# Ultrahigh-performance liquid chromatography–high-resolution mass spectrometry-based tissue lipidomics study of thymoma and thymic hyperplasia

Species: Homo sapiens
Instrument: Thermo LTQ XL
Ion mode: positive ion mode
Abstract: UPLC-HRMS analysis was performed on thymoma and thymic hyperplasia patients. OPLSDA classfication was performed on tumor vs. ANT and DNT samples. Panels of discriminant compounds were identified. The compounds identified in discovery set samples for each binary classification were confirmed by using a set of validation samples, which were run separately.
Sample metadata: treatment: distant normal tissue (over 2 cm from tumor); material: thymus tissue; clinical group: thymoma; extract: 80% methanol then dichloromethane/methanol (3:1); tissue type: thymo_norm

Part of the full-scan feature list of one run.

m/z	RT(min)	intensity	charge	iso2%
111.091	0.77	6.4e4	-	-
258.279	0.79	3.3e5	1	-
341.316	0.79	1.8e5	1	-
296.258	0.79	1.8e5	1	-
324.216	0.79	9.5e4	-	-
476.276	0.79	9.1e4	1	-
368.425	0.80	4.8e5	1	1
279.159	0.80	2.9e5	1	-
444.331	0.80	8.1e4	1	-
526.292	0.82	1.0e6	1	-
389.112	0.82	7.2e5	1	10
406.138	0.82	3.7e5	1	8
415.389	0.82	1.8e5	1	-
390.111	0.82	1.6e5	-	-
370.331	0.82	1.4e5	1	-
400.305	0.82	1.1e5	1	-
544.339	0.83	1.2e6	1	2
413.373	0.83	1.5e5	1	-
494.323	0.83	7.5e4	1	-
502.293	0.85	7.8e6	1	4
520.339	0.85	3.9e6	1	3
418.388	0.85	2.0e5	1	-
300.290	0.85	1.8e5	1	-
1003.577	0.85	1.4e5	1	19
368.315	0.85	1.0e5	1	-
452.276	0.85	8.7e4	1	-
374.363	0.86	1.3e6	1	1
979.578	0.86	3.3e5	1	10
284.331	0.86	1.7e5	1	-
324.289	0.86	1.1e5	1	-
334.310	0.86	9.6e4	1	-
478.293	0.88	7.7e6	1	4
330.337	0.88	3.5e6	1	1
528.308	0.88	6.6e5	1	3
955.577	0.88	1.3e5	1	10
400.378	0.90	3.4e5	1	-
550.445	0.90	3.3e5	1	3
286.310	0.90	1.4e5	1	-
530.346	0.91	5.0e6	1	5
502.313	0.91	2.0e6	1	23
356.352	0.91	1.0e6	1	1
480.156	0.91	5.1e5	1	12
463.130	0.91	2.6e5	1	8
485.288	0.91	2.0e5	1	3
508.187	0.93	4.1e5	1	13
399.394	0.94	2.0e6	1	1
336.326	0.94	8.3e5	1	1
512.414	0.94	7.6e4	1	-
496.339	0.96	2.2e6	1	2
352.321	0.96	2.1e6	1	2
397.379	0.96	2.0e6	1	1
121.122	0.96	1.1e5	-	-
468.388	0.96	1.0e5	1	-
522.354	0.97	2.0e6	1	2
530.325	0.97	1.1e6	1	2
454.292	0.99	3.0e5	1	-
326.305	0.99	1.7e5	1	-
534.450	0.99	1.5e5	1	-
424.362	0.99	1.1e5	1	-
480.308	1.00	3.9e6	1	3
508.435	1.00	3.9e5	1	-
463.377	1.00	2.1e5	1	-
380.336	1.00	1.6e5	1	-
402.394	1.02	4.6e5	1	-
336.311	1.02	1.6e5	1	-
328.320	1.02	6.9e4	1	-
364.341	1.02	6.6e4	1	-
506.322	1.04	1.3e5	1	-
358.368	1.05	1.9e6	1	1
429.368	1.05	3.5e5	1	-
280.263	1.07	3.6e5	1	-
554.175	1.09	4.9e5	1	21
582.206	1.09	3.1e5	1	14
578.476	1.09	8.5e4	1	-
512.335	1.10	8.5e4	1	3
314.341	1.10	6.7e4	1	-
354.336	1.12	6.4e5	1	1
113.107	1.12	1.3e5	-	-
399.394	1.14	1.0e6	1	1
102.127	1.15	2.7e5	1	-
431.384	1.21	3.5e6	1	3
228.196	1.22	2.1e6	1	-
173.132	1.22	1.7e5	1	-
227.212	1.22	1.4e5	1	-
256.263	1.22	6.8e4	1	-
524.370	1.24	2.7e5	1	-
448.184	1.24	1.1e5	1	6
371.101	1.24	8.9e4	-	-
226.180	1.24	7.8e4	1	18
771.643	1.24	6.5e4	1	10
272.222	1.26	6.9e4	1	-
282.279	1.27	1.3e6	1	1
563.550	1.27	1.0e6	1	3
299.305	1.27	1.9e5	1	-
408.308	1.31	1.1e6	1	1
482.323	1.31	2.4e5	1	-
424.282	1.31	1.8e5	1	3
304.261	1.31	8.0e4	1	-
244.191	1.32	1.6e6	1	-
386.326	1.32	3.7e5	1	1
102.127	1.41	2.2e5	-	-
113.107	1.41	1.2e5	-	-
460.268	1.43	1.1e5	1	-
628.194	1.44	2.4e5	1	22
656.225	1.44	1.6e5	1	19
334.310	1.44	7.3e4	1	-
113.107	1.52	1.5e5	-	-
115.122	1.52	1.0e5	-	-
111.091	1.52	9.3e4	-	-
113.107	1.58	1.5e5	-	-
113.107	1.61	1.5e5	-	-
102.127	1.63	2.7e5	1	-
115.122	1.63	1.1e5	-	-
111.091	1.63	8.8e4	-	-
113.107	1.67	1.5e5	-	-
102.127	1.69	2.5e5	-	-
167.012	1.73	6.4e4	-	-
111.091	1.75	8.1e4	-	-
593.597	1.79	9.9e4	1	4
284.294	1.79	9.7e4	1	-
310.310	1.81	2.0e5	1	-
619.612	1.81	1.2e5	1	4
391.284	1.85	1.1e5	1	-
436.341	1.86	1.2e5	1	1
456.440	1.88	1.2e6	1	3
115.122	1.90	1.1e5	-	-
381.383	1.92	6.5e4	1	-
336.326	1.94	3.2e5	1	1
132.101	2.00	6.7e4	-	-
741.581	2.02	9.7e4	1	6
429.278	2.02	7.5e4	1	-
770.668	2.03	1.6e5	1	5
368.424	2.07	9.8e4	1	-
102.127	2.11	2.3e5	-	-
111.091	2.17	8.9e4	-	-
102.127	2.23	2.5e5	-	-
115.122	2.25	1.0e5	1	-
962.671	2.27	1.1e5	1	13
102.127	2.29	2.5e5	-	-
538.143	2.29	1.7e5	1	19
102.127	2.31	2.6e5	-	-
115.122	2.31	1.1e5	1	-
111.091	2.31	9.4e4	-	-
566.174	2.31	8.8e4	1	11
177.033	2.41	1.2e5	-	-
702.212	2.41	6.7e4	1	20
102.127	2.50	2.5e5	-	-
177.033	2.52	1.2e5	-	-
115.122	2.54	1.2e5	-	-
102.127	2.56	2.6e5	-	-
113.107	2.60	1.7e5	1	-
102.127	2.62	2.6e5	-	-
113.107	2.64	1.7e5	-	-
115.122	2.74	1.1e5	-	-
102.127	2.76	2.5e5	-	-
177.033	2.78	1.2e5	-	-
111.091	2.78	9.0e4	-	-
102.127	2.80	2.5e5	-	-
675.677	2.93	6.7e6	1	12
338.341	2.93	3.6e6	1	2
355.368	2.93	5.6e5	1	1
360.323	2.93	1.0e5	1	-
735.653	2.93	6.5e4	1	10
484.471	2.94	1.3e6	1	3
383.399	2.94	2.5e5	1	2
177.033	3.12	1.1e5	1	-
111.091	3.20	1.0e5	-	-
102.127	3.24	2.6e5	-	-
115.122	3.30	1.2e5	-	-
111.091	3.30	9.5e4	-	-
102.127	3.48	2.6e5	-	-
113.107	3.48	1.6e5	-	-
102.127	3.52	2.7e5	-	-
111.091	3.52	9.5e4	-	-
118.086	3.54	7.5e4	-	-
115.122	3.56	1.2e5	1	-
102.127	3.64	2.7e5	-	-
113.107	3.64	1.8e5	-	-
111.091	3.66	9.4e4	-	-
612.162	3.70	1.3e5	1	19
113.107	3.78	1.6e5	-	-
102.127	3.82	2.8e5	-	-
111.091	3.85	9.2e4	1	-
177.033	3.89	1.1e5	-	-
111.091	3.91	9.4e4	-	-
102.127	3.99	2.9e5	-	-
113.107	3.99	1.7e5	-	-
698.498	3.99	1.6e5	1	6
113.107	4.03	1.6e5	-	-
448.390	4.15	1.1e5	1	2
111.091	4.15	8.7e4	-	-
429.372	4.17	6.1e5	1	2
556.529	4.17	4.2e5	1	3
492.440	4.17	9.4e4	1	3
115.122	4.22	1.1e5	-	-
102.127	4.24	2.7e5	-	-
476.409	4.26	1.5e5	1	2
431.351	4.26	6.5e4	1	-
113.107	4.28	1.6e5	-	-
102.127	4.30	3.0e5	-	-
